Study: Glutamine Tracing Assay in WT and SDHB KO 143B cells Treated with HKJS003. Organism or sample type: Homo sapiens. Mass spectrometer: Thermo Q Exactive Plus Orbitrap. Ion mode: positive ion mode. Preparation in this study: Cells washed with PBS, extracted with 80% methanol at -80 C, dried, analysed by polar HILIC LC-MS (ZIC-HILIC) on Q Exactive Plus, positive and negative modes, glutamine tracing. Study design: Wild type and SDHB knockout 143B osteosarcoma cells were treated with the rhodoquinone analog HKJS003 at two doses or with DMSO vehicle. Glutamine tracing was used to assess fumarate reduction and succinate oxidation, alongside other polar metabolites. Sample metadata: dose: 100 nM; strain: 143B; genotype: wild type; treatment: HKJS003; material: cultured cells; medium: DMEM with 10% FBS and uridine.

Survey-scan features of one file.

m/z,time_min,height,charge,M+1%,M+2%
200.201,0.46,2.9e4,-,-,-
90.092,0.49,4.3e5,-,-,-
168.069,0.49,1.3e5,-,-,-
166.098,0.49,2.7e4,-,-,-
130.144,0.49,2.0e4,-,-,-
199.133,0.51,2.8e4,-,-,-
196.126,0.51,2.3e4,-,-,-
184.133,0.51,2.1e4,-,-,-
171.157,0.54,2.4e4,-,-,-
105.063,0.54,2.1e4,-,-,-
163.098,0.54,2.1e4,-,-,-
90.092,0.56,4.9e5,-,-,-
130.154,0.56,9.5e4,-,-,-
118.083,0.56,4.3e4,-,-,-
398.174,0.56,2.2e4,-,-,-
118.091,0.58,4.1e4,-,-,-
200.165,0.58,2.5e4,-,-,-
394.210,0.58,2.2e4,-,-,-
127.123,0.61,2.4e4,-,-,-
193.002,0.61,2.4e4,-,-,-
790.588,0.61,2.4e4,-,-,-
183.186,0.61,2.1e4,-,-,-
458.348,0.63,2.8e4,-,-,-
687.202,0.63,2.4e4,-,-,-
211.133,0.63,2.3e4,-,-,-
378.358,0.63,2.1e4,-,-,-
174.112,0.66,3.5e4,-,-,-
494.566,0.66,2.6e4,-,-,-
228.269,0.68,2.2e4,-,-,-
496.421,0.68,2.0e4,-,-,-
209.165,0.68,2.0e4,-,-,-
83.061,0.71,4.5e5,-,-,-
572.450,0.71,2.7e4,-,-,-
343.131,0.71,2.7e4,-,-,-
228.123,0.71,2.4e4,-,-,-
74.100,0.71,2.1e4,-,-,-
161.096,0.73,2.6e4,-,-,-
154.134,0.73,2.4e4,-,-,-
380.223,0.75,2.7e4,-,-,-
143.040,0.75,2.2e4,-,-,-
169.097,0.75,2.2e4,-,-,-
98.985,0.75,2.0e4,-,-,-
140.118,0.78,2.2e4,-,-,-
207.070,0.78,2.1e4,-,-,-
258.207,0.80,2.6e4,-,-,-
305.269,0.80,2.1e4,-,-,-
126.078,0.80,2.1e4,-,-,-
105.045,0.83,9.5e4,-,-,-
220.170,0.83,3.6e4,-,-,-
210.113,0.83,3.1e4,-,-,-
101.060,0.83,2.6e4,-,-,-
226.180,0.83,2.3e4,-,-,-
107.086,0.83,2.2e4,-,-,-
167.093,0.85,2.3e4,-,-,-
158.161,0.85,2.0e4,-,-,-
90.092,0.92,5.3e5,-,-,-
130.154,0.92,1.7e5,-,-,-
127.123,0.92,2.6e4,-,-,-
321.167,0.92,2.6e4,-,-,-
122.060,0.92,2.6e4,-,-,-
172.976,0.92,2.5e4,-,-,-
148.087,0.92,2.5e4,-,-,-
160.097,0.92,2.3e4,-,-,-
149.060,0.95,2.5e4,-,-,-
184.133,0.95,2.4e4,-,-,-
279.101,0.95,2.3e4,-,-,-
235.181,0.95,2.0e4,-,-,-
130.164,0.97,1.7e5,-,-,-
398.174,0.97,3.4e4,-,-,-
198.113,0.97,3.1e4,-,-,-
405.200,0.97,3.1e4,-,-,-
192.175,0.97,3.0e4,-,-,-
790.589,0.97,2.7e4,-,-,-
417.377,0.97,2.6e4,-,-,-
659.514,0.97,2.4e4,-,-,-
204.087,0.97,2.2e4,-,-,-
154.990,1.00,8.4e4,-,-,-
130.174,1.00,4.5e4,-,-,-
130.144,1.00,4.3e4,-,-,-
130.111,1.00,3.0e4,-,-,-
134.118,1.00,2.1e4,-,-,-
89.073,1.00,2.0e4,-,-,-
90.092,1.02,5.3e5,-,-,-
131.156,1.02,9.7e4,-,-,-
184.181,1.02,3.1e4,-,-,-
680.481,1.02,2.9e4,-,-,-
172.147,1.02,2.7e4,-,-,-
205.137,1.02,2.6e4,-,-,-
149.082,1.02,2.5e4,-,-,-
137.108,1.02,2.4e4,-,-,-
112.095,1.02,2.2e4,-,-,-
304.176,1.02,2.2e4,-,-,-
761.221,1.02,2.1e4,-,-,-
147.055,1.05,2.7e4,-,-,-
577.469,1.05,2.5e4,-,-,-
137.059,1.05,2.1e4,-,-,-
130.165,1.07,1.7e5,-,-,-
143.118,1.07,2.9e4,-,-,-
124.041,1.07,2.9e4,-,-,-
369.384,1.07,2.3e4,-,-,-
87.045,1.07,2.1e4,-,-,-
130.163,1.09,1.6e5,-,-,-
132.166,1.09,8.7e4,-,-,-
130.169,1.09,4.4e4,-,-,-
78.956,1.09,2.6e4,-,-,-
124.112,1.09,2.4e4,-,-,-
272.258,1.12,2.3e4,-,-,-
130.155,1.14,1.9e5,-,-,-
222.112,1.14,4.5e4,-,-,-
130.172,1.14,4.2e4,-,-,-
130.207,1.14,2.8e4,-,-,-
198.185,1.14,2.6e4,-,-,-
182.118,1.14,2.2e4,-,-,-
131.165,1.17,8.5e4,-,-,-
130.168,1.17,5.1e4,-,-,-
496.421,1.17,2.6e4,-,-,-
130.139,1.17,2.5e4,-,-,-
107.071,1.17,2.5e4,-,-,-
305.269,1.17,2.4e4,-,-,-
569.500,1.17,2.3e4,-,-,-
664.458,1.17,2.0e4,-,-,-
222.149,1.19,3.2e4,-,-,-
167.118,1.19,3.1e4,-,-,-
429.279,1.19,2.5e4,-,-,-
83.061,1.22,4.1e5,-,-,-
209.165,1.22,3.1e4,-,-,-
106.087,1.22,2.9e4,-,-,-
154.134,1.22,2.4e4,-,-,-
208.063,1.22,2.3e4,-,-,-
105.070,1.22,2.1e4,-,-,-
105.045,1.24,8.8e4,-,-,-
161.096,1.24,2.8e4,-,-,-
200.201,1.24,2.6e4,-,-,-
235.081,1.24,2.6e4,-,-,-
180.067,1.24,2.6e4,-,-,-
170.129,1.24,2.5e4,-,-,-
185.117,1.24,2.3e4,-,-,-
196.126,1.24,2.1e4,-,-,-
123.117,1.24,2.0e4,-,-,-
130.155,1.27,1.4e5,-,-,-
118.091,1.27,4.3e4,-,-,-
130.179,1.27,2.8e4,-,-,-
168.113,1.27,2.7e4,-,-,-
343.131,1.29,2.6e4,-,-,-
687.202,1.29,2.4e4,-,-,-
259.190,1.29,2.3e4,-,-,-
226.180,1.29,2.1e4,-,-,-
90.092,1.31,4.8e5,-,-,-
88.079,1.31,2.8e4,-,-,-
380.223,1.31,2.6e4,-,-,-
175.090,1.31,2.3e4,-,-,-
202.144,1.31,2.3e4,-,-,-
158.173,1.34,2.3e5,-,-,-
125.038,1.34,2.9e4,-,-,-
204.088,1.34,2.4e4,-,-,-
167.154,1.36,2.9e5,-,-,-
326.378,1.36,3.1e4,-,-,-
200.165,1.36,2.9e4,-,-,-
220.206,1.36,2.5e4,-,-,-
153.066,1.36,2.4e4,-,-,-
586.466,1.36,2.3e4,-,-,-
160.097,1.36,2.3e4,-,-,-
394.210,1.36,2.3e4,-,-,-
176.144,1.36,2.2e4,-,-,-
393.298,1.36,2.0e4,-,-,-
600.468,1.39,2.8e4,-,-,-
564.359,1.39,2.5e4,-,-,-
203.184,1.39,2.3e4,-,-,-
138.055,1.39,2.1e4,-,-,-
105.045,1.41,9.5e4,-,-,-
280.163,1.41,2.7e4,-,-,-
107.071,1.41,2.2e4,-,-,-
369.384,1.41,2.0e4,-,-,-
137.107,1.41,2.0e4,-,-,-
90.092,1.44,4.6e5,1,6,-
118.082,1.44,4.3e4,-,-,-
235.181,1.44,2.5e4,-,-,-
417.377,1.44,2.4e4,-,-,-
194.154,1.44,2.1e4,-,-,-
644.494,1.44,2.1e4,-,-,-
156.042,1.46,3.7e4,-,-,-
304.175,1.46,2.1e4,-,-,-
124.059,1.46,2.0e4,-,-,-
659.514,1.48,2.9e4,-,-,-
150.113,1.48,2.4e4,-,-,-
198.149,1.51,2.8e4,-,-,-
149.082,1.51,2.5e4,-,-,-
216.160,1.51,2.1e4,-,-,-
429.279,1.53,2.4e4,-,-,-
237.185,1.56,2.8e4,-,-,-
167.093,1.56,2.1e4,-,-,-
155.082,1.56,2.0e4,-,-,-
268.032,1.58,3.0e4,-,-,-
139.988,1.58,3.0e4,-,-,-
459.326,1.58,2.7e4,-,-,-
188.129,1.58,2.6e4,-,-,-
208.133,1.58,2.6e4,-,-,-
169.097,1.58,2.4e4,-,-,-
236.073,1.58,2.3e4,-,-,-
258.206,1.58,2.1e4,-,-,-
373.121,1.61,2.8e4,-,-,-
105.063,1.61,2.5e4,-,-,-
123.092,1.61,2.4e4,-,-,-
172.206,1.61,2.3e4,-,-,-
127.123,1.61,2.3e4,-,-,-
163.098,1.61,2.1e4,-,-,-
148.994,1.63,3.3e4,-,-,-
230.175,1.63,3.1e4,-,-,-
126.055,1.63,2.8e4,-,-,-
120.056,1.63,2.6e4,-,-,-
123.117,1.63,2.4e4,-,-,-
105.045,1.65,9.0e4,-,-,-
107.967,1.65,7.3e4,-,-,-
152.017,1.65,3.3e4,-,-,-
121.102,1.65,2.5e4,-,-,-
272.258,1.65,2.2e4,-,-,-
193.002,1.65,2.1e4,-,-,-
353.207,1.65,2.1e4,-,-,-
305.269,1.65,2.0e4,-,-,-
182.191,1.68,4.2e4,-,-,-
251.201,1.68,3.2e4,-,-,-
412.189,1.68,2.8e4,-,-,-
126.078,1.68,2.7e4,-,-,-
319.055,1.68,2.6e4,-,-,-
180.129,1.68,2.5e4,-,-,-
196.126,1.68,2.3e4,-,-,-
537.377,1.68,2.3e4,-,-,-
238.200,1.70,4.6e4,-,-,-
105.111,1.70,3.8e4,-,-,-
387.137,1.70,2.6e4,-,-,-
160.076,1.70,2.5e4,-,-,-
167.118,1.70,2.3e4,-,-,-
107.086,1.70,2.2e4,-,-,-
175.131,1.70,2.2e4,-,-,-
115.095,1.70,2.2e4,-,-,-
134.071,1.70,2.2e4,-,-,-
272.222,1.70,2.2e4,-,-,-
206.154,1.73,1.2e5,-,-,-
185.117,1.73,2.5e4,-,-,-
235.081,1.73,2.3e4,-,-,-
198.185,1.73,2.3e4,-,-,-
146.165,1.75,1.1e5,-,-,-
175.090,1.75,2.6e4,-,-,-
156.113,1.75,2.4e4,-,-,-
220.206,1.75,2.0e4,-,-,-
237.196,1.78,2.3e5,-,-,-
74.099,1.78,5.1e4,-,-,-
167.082,1.78,2.9e4,-,-,-
149.060,1.78,2.7e4,-,-,-
225.173,1.78,2.4e4,-,-,-
200.165,1.78,2.4e4,-,-,-
209.165,1.78,2.3e4,-,-,-
124.112,1.78,2.2e4,-,-,-
137.107,1.78,2.1e4,-,-,-
227.201,1.78,2.0e4,-,-,-
129.139,1.80,3.8e4,-,-,-
114.055,1.80,2.6e4,-,-,-
105.074,1.80,2.5e4,-,-,-
458.348,1.80,2.2e4,-,-,-
199.217,1.82,3.7e4,-,-,-
339.264,1.82,2.8e4,-,-,-
178.115,1.82,2.6e4,-,-,-
180.138,1.85,2.5e4,-,-,-
792.576,1.87,3.1e5,1,40,-
766.564,1.87,2.1e5,-,-,-
311.258,1.87,1.9e5,-,-,-
866.590,1.87,1.7e5,-,-,-
884.544,1.87,1.5e5,1,80,-
337.274,1.87,1.4e5,-,-,-
387.290,1.87,9.6e4,-,-,-
821.532,1.87,7.8e4,-,-,-
361.274,1.87,7.4e4,-,-,-
341.305,1.87,4.4e4,-,-,-
838.560,1.90,5.2e5,1,50,-
520.356,1.90,4.8e5,1,34,-
313.274,1.90,1.9e5,1,22,-
836.544,1.90,1.8e5,1,66,-
812.544,1.90,1.7e5,1,43,-
814.560,1.90,1.3e5,1,44,-
775.548,1.90,1.1e5,-,-,-
488.356,1.90,8.2e4,-,-,-
810.528,1.90,7.7e4,-,-,-
864.574,1.90,5.8e4,-,-,-
363.290,1.90,5.7e4,-,-,-
285.243,1.90,4.8e4,-,-,-
904.591,1.92,5.0e5,1,56,29
627.535,1.92,4.4e5,1,42,19
790.563,1.92,4.0e5,1,46,52
902.576,1.92,3.2e5,1,51,-
625.519,1.92,2.9e5,1,46,-
788.546,1.92,2.7e5,1,48,-
762.529,1.92,2.3e5,1,53,66
577.520,1.92,2.0e5,1,45,-
603.535,1.92,1.7e5,1,56,-
492.324,1.92,1.5e5,-,-,-
887.564,1.92,1.3e5,1,56,-
475.297,1.92,1.0e5,-,-,-
605.551,1.92,8.5e4,-,-,-
420.293,1.92,8.2e4,-,-,-
599.504,1.92,8.1e4,-,-,-
876.560,1.92,8.1e4,-,-,-
364.342,1.92,7.5e4,-,-,-
452.395,1.92,4.8e4,-,-,-
880.588,1.95,2.0e5,1,47,-
776.555,1.95,1.7e5,-,-,-
531.408,1.95,1.6e5,-,-,-
532.440,1.95,1.5e5,-,-,-
774.543,1.95,1.4e5,-,-,-
575.504,1.95,7.2e4,-,-,-
460.294,1.95,6.7e4,-,-,-
766.538,1.97,5.2e5,1,53,-
748.527,1.97,4.5e5,1,58,-
752.559,1.97,3.3e5,1,43,-
794.569,1.97,2.4e5,1,51,-
740.524,1.97,1.8e5,1,45,-
722.511,1.97,1.7e5,1,33,-
87.511,1.97,1.7e5,-,-,-
538.520,1.97,1.4e5,-,-,-
882.601,1.97,1.3e5,1,62,-
778.576,1.97,1.3e5,1,60,-
690.508,1.97,9.9e4,-,-,-
861.619,1.97,9.0e4,-,-,-
878.571,1.97,8.8e4,1,67,-
167.034,1.97,8.7e4,-,-,-
760.514,1.97,8.6e4,-,-,-
828.552,1.97,8.1e4,-,-,-
818.605,1.99,5.0e5,1,60,-
279.159,1.99,4.5e5,1,15,-
854.570,1.99,3.5e5,1,50,-
190.050,1.99,3.5e5,-,-,-
856.584,1.99,3.1e5,1,74,-
716.523,1.99,2.7e5,1,43,-
858.599,1.99,2.2e5,1,50,-
770.567,1.99,2.1e5,1,44,-
81.506,1.99,1.8e5,-,-,-
84.397,1.99,1.7e5,-,-,-
798.597,1.99,1.6e5,-,-,-
782.603,1.99,1.2e5,-,-,-
790.537,1.99,1.2e5,1,53,-
431.384,1.99,1.1e5,-,-,-
244.191,1.99,9.7e4,-,-,-
820.583,1.99,8.6e4,-,-,-
764.559,1.99,8.2e4,-,-,-
702.539,1.99,8.1e4,-,-,-
802.627,1.99,6.9e4,-,-,-
728.558,1.99,6.6e4,-,-,-
738.506,1.99,5.7e4,-,-,-
556.442,1.99,5.5e4,-,-,-
822.636,2.02,4.0e5,1,55,-
804.554,2.02,3.9e5,1,55,-
778.538,2.02,2.1e5,1,52,-
82.956,2.02,2.0e5,-,-,-
742.538,2.02,1.8e5,1,45,-
862.631,2.02,1.5e5,1,42,-
796.583,2.02,1.5e5,1,66,-
780.589,2.02,1.5e5,1,55,-
226.180,2.02,1.4e5,-,-,-
121.029,2.02,1.2e5,-,-,-
82.732,2.02,1.2e5,-,-,-
338.342,2.02,1.0e5,-,-,-
420.332,2.02,1.0e5,-,-,-
369.352,2.02,9.4e4,-,-,-
87.287,2.02,8.5e4,-,-,-
89.618,2.02,8.1e4,-,-,-
92.509,2.02,7.4e4,-,-,-
89.954,2.02,7.1e4,-,-,-
113.133,2.02,7.0e4,-,-,-
818.569,2.02,6.5e4,-,-,-
377.326,2.02,5.3e4,-,-,-
830.569,2.04,5.0e5,1,59,-
421.317,2.04,3.6e5,1,19,-
87.511,2.04,2.9e5,-,-,-
720.552,2.04,2.7e5,1,47,-
710.550,2.04,2.2e5,1,36,80
860.616,2.04,2.1e5,-,-,-
790.573,2.04,2.1e5,-,-,-
87.176,2.04,1.9e5,-,-,-
89.842,2.04,1.6e5,-,-,-
85.399,2.04,1.4e5,-,-,-
86.952,2.04,1.3e5,-,-,-
408.368,2.04,1.3e5,-,-,-
722.595,2.04,1.1e5,-,-,-
209.154,2.04,9.6e4,-,-,-
822.598,2.04,8.8e4,-,-,-
90.066,2.04,8.3e4,-,-,-
512.416,2.04,7.9e4,-,-,-
87.063,2.04,6.2e4,-,-,-
78.280,2.04,6.1e4,-,-,-
88.065,2.04,5.7e4,-,-,-
85.622,2.04,5.7e4,-,-,-
814.632,2.07,4.9e5,1,55,-
742.575,2.07,4.9e5,1,48,-
84.285,2.07,4.7e5,-,-,-
690.543,2.07,4.0e5,1,51,-
84.621,2.07,3.8e5,-,-,-
754.538,2.07,3.7e5,1,44,-
354.091,2.07,3.3e5,-,-,-
740.584,2.07,2.8e5,1,38,-
824.651,2.07,2.0e5,1,41,-
79.841,2.07,1.5e5,-,-,-
